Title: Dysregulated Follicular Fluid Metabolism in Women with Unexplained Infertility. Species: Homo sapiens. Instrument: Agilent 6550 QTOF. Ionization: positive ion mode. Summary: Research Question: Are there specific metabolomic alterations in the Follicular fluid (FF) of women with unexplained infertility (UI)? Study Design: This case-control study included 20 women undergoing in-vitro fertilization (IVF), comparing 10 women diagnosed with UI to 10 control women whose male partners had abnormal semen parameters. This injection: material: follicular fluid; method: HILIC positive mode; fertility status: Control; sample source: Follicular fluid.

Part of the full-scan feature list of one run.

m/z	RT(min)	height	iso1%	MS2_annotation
346.140	9.69	2.1e4	-
263.103	10.11	2.0e4	-
326.132	10.48	2.0e4	-
249.075	10.73	1.1e5	-
139.049	11.10	3.1e4	7
255.099	11.65	3.1e4	-
213.095	12.30	3.1e4	-
143.080	12.54	4.2e4	-
380.165	12.65	1.1e6	15
402.146	12.65	1.6e5	13
362.154	12.65	1.2e5	15
260.122	12.65	1.1e5	12	C10H18N3O5+
218.111	12.65	3.1e4	-
344.144	12.65	2.5e4	19
296.125	12.65	1.7e4	-
418.118	12.65	1.4e4	-
326.132	12.65	1.4e4	-
347.091	13.23	3.1e4	13
409.208	13.23	2.3e4	-
116.999	13.30	3.6e4	-
176.072	13.52	2.6e4	-
266.106	13.94	1.6e4	-
133.030	14.00	1.3e4	-
136.011	14.00	1.3e4	-
118.085	14.12	4.4e4	-
136.060	14.29	2.4e4	-
284.132	14.35	2.1e4	-
252.144	14.40	3.1e4	-
355.167	14.40	1.3e4	-
330.146	14.47	1.0e4	-
148.059	14.58	2.1e4	14
130.048	14.58	2.0e4	-
152.069	14.58	9.9e3	-
326.172	14.64	2.9e4	-	C12H28N3O5S+
212.094	14.70	3.0e5	-
144.101	14.70	1.6e4	-
251.033	14.70	1.2e4	-
468.245	14.75	1.3e4	-
397.208	14.92	2.3e4	-
494.260	15.05	1.6e4	-
